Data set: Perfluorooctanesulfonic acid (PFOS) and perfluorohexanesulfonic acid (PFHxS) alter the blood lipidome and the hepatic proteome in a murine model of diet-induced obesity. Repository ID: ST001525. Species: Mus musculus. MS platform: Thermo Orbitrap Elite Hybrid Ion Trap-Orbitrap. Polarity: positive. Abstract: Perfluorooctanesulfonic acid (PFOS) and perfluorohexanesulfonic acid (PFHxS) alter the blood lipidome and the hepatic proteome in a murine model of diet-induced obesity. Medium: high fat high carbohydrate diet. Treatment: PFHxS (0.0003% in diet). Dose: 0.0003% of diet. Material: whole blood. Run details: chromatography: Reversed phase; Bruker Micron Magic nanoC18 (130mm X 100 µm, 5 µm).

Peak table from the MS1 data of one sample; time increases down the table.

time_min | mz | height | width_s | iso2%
24.52 | 604.269 | 1.2e3 | 40 | -
24.52 | 610.835 | 1.2e3 | 38 | -
24.57 | 585.295 | 1.0e4 | 31 | -
24.57 | 604.799 | 7.6e3 | 35 | -
24.57 | 596.286 | 4.3e3 | 31 | -
24.61 | 612.782 | 1.5e3 | 80 | -
24.68 | 456.772 | 2.4e4 | 19 | -
24.68 | 448.259 | 2.3e4 | 16 | -
24.68 | 459.250 | 1.2e4 | 16 | -
24.68 | 467.763 | 6.3e3 | 19 | -
24.68 | 470.241 | 6.2e3 | 19 | -
24.68 | 465.286 | 5.3e3 | 19 | -
24.68 | 895.510 | 1.6e3 | 100 | -
24.76 | 586.304 | 1.7e4 | 21 | -
24.76 | 957.547 | 4.6e3 | 55 | -
24.76 | 594.289 | 2.9e3 | 23 | -
24.76 | 1002.577 | 2.0e3 | 53 | -
24.76 | 930.548 | 1.4e3 | 85 | -
24.76 | 1023.555 | 1.3e3 | 52 | -
24.83 | 428.262 | 3.8e3 | 25 | -
24.83 | 436.775 | 3.8e3 | 17 | -
24.83 | 635.326 | 3.6e3 | 38 | -
24.83 | 637.803 | 3.0e3 | 36 | -
24.83 | 634.795 | 1.9e3 | 39 | -
24.83 | 552.307 | 1.2e3 | 41 | -
24.90 | 607.308 | 1.6e4 | 34 | -
24.90 | 615.822 | 1.3e4 | 36 | -
24.90 | 618.299 | 6.9e3 | 34 | -
24.90 | 640.281 | 2.9e3 | 48 | -
24.90 | 629.290 | 2.1e3 | 40 | -
24.90 | 632.848 | 1.9e3 | 55 | -
24.90 | 721.422 | 1.3e3 | 43 | -
24.90 | 689.158 | 1.1e3 | 188 | -
24.90 | 617.137 | 1.0e3 | 325 | -
24.96 | 626.812 | 9.0e3 | 40 | -
24.96 | 624.335 | 8.5e3 | 42 | -
24.96 | 413.077 | 2.7e3 | 40 | -
24.96 | 626.282 | 1.4e3 | 50 | -
24.96 | 637.273 | 1.4e3 | 69 | -
24.96 | 622.765 | 1.3e3 | 17 | -
24.96 | 617.853 | 1.3e3 | 32 | -
24.96 | 574.319 | 1.1e3 | 28 | -
25.04 | 478.786 | 1.5e4 | 17 | -
25.04 | 608.317 | 1.4e4 | 20 | -
25.04 | 470.272 | 1.3e4 | 20 | -
25.04 | 481.263 | 5.3e3 | 28 | -
25.04 | 487.299 | 5.1e3 | 17 | -
25.04 | 489.777 | 4.7e3 | 20 | -
25.04 | 492.254 | 4.1e3 | 17 | -
25.04 | 1001.573 | 3.5e3 | 53 | -
25.04 | 616.303 | 2.9e3 | 17 | -
25.04 | 631.278 | 2.0e3 | 20 | -
25.04 | 974.574 | 1.5e3 | 71 | -
25.04 | 1018.600 | 1.2e3 | 69 | -
25.04 | 492.756 | 1.2e3 | 20 | -
25.04 | 1046.603 | 1.1e3 | 60 | -
25.04 | 1067.582 | 1.1e3 | 24 | -
25.10 | 659.817 | 4.6e3 | 29 | -
25.10 | 620.287 | 1.2e3 | 20 | -
25.10 | 582.833 | 1.1e3 | 20 | -
25.17 | 629.322 | 1.7e4 | 41 | -
25.17 | 637.835 | 1.5e4 | 33 | -
25.17 | 646.348 | 1.1e4 | 33 | -
25.17 | 648.826 | 1.1e4 | 34 | -
25.17 | 657.339 | 4.4e3 | 38 | -
25.17 | 654.861 | 2.6e3 | 29 | -
25.17 | 651.303 | 2.5e3 | 41 | -
25.17 | 656.808 | 2.0e3 | 48 | -
25.17 | 639.867 | 1.6e3 | 50 | -
25.17 | 660.317 | 1.6e3 | 29 | -
25.17 | 659.286 | 1.2e3 | 64 | -
25.17 | 469.329 | 1.1e3 | 181 | -
25.17 | 606.822 | 1.1e3 | 25 | -
25.24 | 640.312 | 5.2e3 | 46 | -
25.24 | 662.294 | 2.6e3 | 38 | -
25.24 | 648.295 | 1.7e3 | 41 | -
25.24 | 1089.625 | 1.3e3 | 55 | -
25.24 | 596.333 | 1.3e3 | 29 | -
25.27 | 633.338 | 3.5e4 | 21 | -
25.27 | 630.330 | 1.4e4 | 21 | -
25.27 | 492.285 | 9.8e3 | 17 | -
25.27 | 500.799 | 9.6e3 | 17 | -
25.27 | 511.790 | 2.8e3 | 21 | -
25.27 | 1045.599 | 2.4e3 | 76 | -
25.27 | 638.316 | 1.9e3 | 20 | -
25.27 | 514.267 | 1.8e3 | 41 | -
25.31 | 503.277 | 3.7e3 | 17 | -
25.31 | 509.312 | 2.6e3 | 17 | -
25.31 | 407.907 | 1.6e3 | 38 | -
25.37 | 679.352 | 5.5e3 | 39 | -
25.37 | 681.830 | 3.0e3 | 27 | -
25.37 | 681.299 | 1.6e3 | 52 | -
25.37 | 618.346 | 1.5e3 | 20 | -
25.37 | 625.274 | 1.5e3 | 48 | -
25.45 | 651.335 | 1.8e4 | 39 | -
25.45 | 659.848 | 1.5e4 | 39 | -
25.45 | 670.839 | 1.0e4 | 43 | -
25.45 | 662.325 | 6.5e3 | 35 | -
25.45 | 673.317 | 2.8e3 | 25 | -
25.45 | 684.307 | 2.4e3 | 35 | -
